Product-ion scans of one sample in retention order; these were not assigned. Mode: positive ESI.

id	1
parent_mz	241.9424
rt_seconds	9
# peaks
108.937 (0.62)
126.943 (0.44)
144.949 (0.35)
146.944 (0.21)
162.955 (1.00)
163.956 (0.44)
164.953 (0.51)
190.944 (0.42)
200.927 (0.29)
218.932 (0.44)

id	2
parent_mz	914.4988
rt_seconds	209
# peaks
209.118 (0.15)
264.990 (0.20)
285.138 (0.16)
357.207 (0.21)
385.203 (0.15)
445.208 (1.00)
446.217 (0.21)
448.211 (0.18)
872.886 (0.15)
914.487 (0.23)

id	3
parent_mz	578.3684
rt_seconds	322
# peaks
95.049 (0.15)
104.109 (1.00)
105.136 (0.16)
132.099 (0.27)
153.093 (0.15)
203.103 (0.17)
337.116 (0.22)
355.144 (0.15)
560.362 (0.30)
578.364 (0.85)

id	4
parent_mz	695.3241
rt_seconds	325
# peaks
155.102 (0.13)
169.091 (0.13)
207.131 (0.14)
242.201 (0.20)
319.238 (0.14)
333.239 (0.17)
337.107 (0.19)
385.238 (0.16)
594.242 (0.14)
695.324 (1.00)

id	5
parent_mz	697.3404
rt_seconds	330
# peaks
104.106 (0.07)
160.123 (0.07)
242.202 (0.07)
302.303 (0.08)
312.128 (0.07)
387.213 (0.08)
401.178 (0.09)
403.231 (0.07)
429.220 (0.07)
697.339 (1.00)

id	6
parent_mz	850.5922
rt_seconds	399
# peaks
104.107 (0.11)
193.051 (0.08)
445.269 (0.14)
446.277 (0.10)
457.138 (0.07)
504.342 (1.00)
504.426 (0.10)
504.472 (0.08)
505.347 (0.28)
813.380 (0.09)

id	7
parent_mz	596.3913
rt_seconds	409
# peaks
76.921 (0.09)
184.073 (1.00)
195.111 (0.09)
197.132 (0.09)
209.153 (0.09)
213.037 (0.09)
256.937 (0.10)
290.127 (0.12)
397.372 (0.12)
552.336 (0.09)

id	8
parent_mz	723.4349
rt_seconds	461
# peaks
121.062 (0.11)
183.086 (0.12)
228.185 (0.12)
238.153 (0.11)
337.102 (0.14)
371.170 (0.15)
373.214 (1.00)
374.217 (0.26)
427.209 (0.15)
498.296 (0.11)

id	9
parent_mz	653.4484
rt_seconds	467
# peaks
190.126 (0.05)
321.219 (0.06)
337.103 (0.09)
349.211 (1.00)
349.312 (0.06)
350.215 (0.20)
350.271 (0.06)
351.222 (0.06)
511.263 (0.11)
512.272 (0.06)

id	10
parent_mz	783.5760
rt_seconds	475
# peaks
309.126 (0.11)
385.265 (0.20)
386.273 (0.19)
386.793 (0.12)
403.283 (1.00)
404.286 (0.26)
454.379 (0.12)
565.750 (0.12)
568.469 (0.15)
571.429 (0.11)

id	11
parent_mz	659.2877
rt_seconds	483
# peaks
223.750 (0.07)
337.123 (0.07)
339.286 (1.00)
340.288 (0.35)
341.287 (0.15)
351.228 (0.31)
352.234 (0.11)
513.277 (0.12)
639.309 (0.08)
657.436 (0.07)

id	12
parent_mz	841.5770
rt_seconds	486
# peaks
196.879 (0.05)
259.758 (0.04)
277.085 (0.05)
337.103 (0.06)
339.287 (0.07)
407.843 (0.05)
431.125 (0.04)
525.283 (1.00)
526.282 (0.30)
527.287 (0.10)

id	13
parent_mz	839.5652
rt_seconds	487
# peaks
211.959 (0.09)
323.132 (0.09)
337.105 (0.15)
338.110 (0.09)
416.731 (0.09)
525.279 (1.00)
526.286 (0.30)
527.282 (0.10)
755.416 (0.09)
798.953 (0.09)

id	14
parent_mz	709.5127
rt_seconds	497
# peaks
163.079 (0.17)
196.085 (0.18)
357.050 (0.15)
359.221 (0.20)
360.397 (0.16)
371.229 (0.16)
373.181 (0.15)
377.243 (1.00)
378.248 (0.36)
399.222 (0.16)

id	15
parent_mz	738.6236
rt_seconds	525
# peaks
132.099 (0.13)
142.939 (0.13)
192.138 (0.15)
255.128 (0.16)
285.985 (0.16)
337.106 (1.00)
338.106 (0.19)
339.110 (0.17)
349.265 (0.17)
738.623 (0.49)

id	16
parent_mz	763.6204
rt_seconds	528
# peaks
104.008 (0.12)
178.172 (0.12)
179.137 (0.12)
305.934 (0.15)
337.111 (0.17)
365.301 (1.00)
367.328 (0.27)
368.281 (0.11)
425.161 (0.12)
425.309 (0.11)

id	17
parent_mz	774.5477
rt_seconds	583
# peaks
110.068 (0.16)
151.090 (0.14)
164.002 (0.13)
173.119 (0.16)
189.165 (0.13)
323.954 (0.13)
572.798 (0.17)
582.372 (0.14)
713.475 (0.17)
774.545 (1.00)

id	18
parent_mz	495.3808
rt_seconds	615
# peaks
90.984 (0.21)
109.099 (0.18)
110.071 (0.24)
125.060 (0.18)
224.060 (0.21)
270.317 (0.20)
271.327 (0.20)
288.943 (0.18)
317.061 (0.17)
495.385 (1.00)

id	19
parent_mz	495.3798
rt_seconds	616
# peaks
89.060 (0.52)
141.167 (0.43)
184.886 (0.39)
185.076 (0.43)
189.051 (0.41)
237.117 (0.41)
263.230 (0.55)
397.179 (0.49)
493.206 (0.49)
495.383 (1.00)

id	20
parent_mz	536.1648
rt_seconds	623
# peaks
149.044 (0.37)
167.053 (0.20)
223.071 (0.24)
225.039 (0.24)
281.052 (0.36)
282.281 (0.28)
283.280 (0.32)
299.059 (1.00)
300.060 (0.29)
359.040 (0.30)

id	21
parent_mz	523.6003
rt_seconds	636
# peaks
73.031 (0.17)
133.082 (0.27)
175.034 (0.25)
202.137 (0.19)
207.108 (0.19)
237.108 (0.17)
264.267 (0.19)
270.314 (0.28)
433.162 (0.17)
523.600 (1.00)

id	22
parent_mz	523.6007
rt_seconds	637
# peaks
104.006 (0.09)
109.076 (0.08)
142.906 (0.08)
162.950 (0.08)
212.000 (0.08)
229.008 (0.08)
264.260 (0.09)
375.222 (0.09)
390.221 (0.09)
523.597 (1.00)

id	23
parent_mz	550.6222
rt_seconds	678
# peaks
137.058 (0.15)
147.012 (0.14)
162.997 (0.17)
176.066 (0.16)
216.919 (0.14)
233.016 (0.23)
249.163 (0.15)
433.209 (0.14)
435.309 (0.15)
550.623 (1.00)

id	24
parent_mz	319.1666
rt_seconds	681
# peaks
107.059 (0.15)
107.997 (0.13)
146.960 (0.12)
174.102 (0.14)
213.115 (0.36)
215.097 (0.12)
234.112 (0.13)
237.117 (0.19)
278.146 (0.20)
319.167 (1.00)

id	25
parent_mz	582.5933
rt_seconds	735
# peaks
124.086 (0.15)
251.004 (0.14)
281.296 (0.17)
282.279 (1.00)
283.284 (0.22)
299.306 (0.52)
300.312 (0.21)
334.087 (0.14)
537.534 (0.18)
580.497 (0.16)

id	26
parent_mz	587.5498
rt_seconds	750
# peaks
87.976 (0.14)
209.190 (0.15)
236.989 (0.15)
251.023 (0.15)
284.263 (0.15)
385.176 (0.14)
459.323 (0.17)
469.836 (0.14)
585.462 (0.18)
587.551 (1.00)

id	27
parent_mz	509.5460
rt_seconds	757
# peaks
104.010 (0.21)
137.020 (0.22)
162.055 (0.20)
168.036 (0.21)
216.925 (0.42)
218.930 (0.20)
226.956 (0.21)
256.265 (0.32)
258.834 (0.22)
509.547 (1.00)

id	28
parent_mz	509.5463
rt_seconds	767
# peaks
142.118 (0.67)
184.981 (0.57)
219.163 (0.65)
229.951 (0.59)
243.282 (0.59)
278.916 (0.58)
284.300 (1.00)
298.325 (0.64)
341.364 (0.64)
507.229 (0.56)

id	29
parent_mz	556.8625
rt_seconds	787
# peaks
90.976 (0.51)
158.965 (0.32)
193.058 (0.15)
216.924 (1.00)
216.960 (0.17)
218.919 (0.26)
226.867 (0.14)
226.953 (0.66)
306.891 (0.15)
326.889 (0.14)

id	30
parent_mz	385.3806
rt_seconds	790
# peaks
85.104 (0.15)
86.110 (0.15)
111.114 (0.16)
147.078 (0.16)
162.121 (0.14)
225.115 (0.13)
233.115 (0.15)
324.327 (1.00)
325.329 (0.20)
326.324 (0.14)

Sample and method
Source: Porites
Mass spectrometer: maXis
Study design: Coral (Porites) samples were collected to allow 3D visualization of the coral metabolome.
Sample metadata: material: coral tissue
Data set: 3D Coral Metabolomics
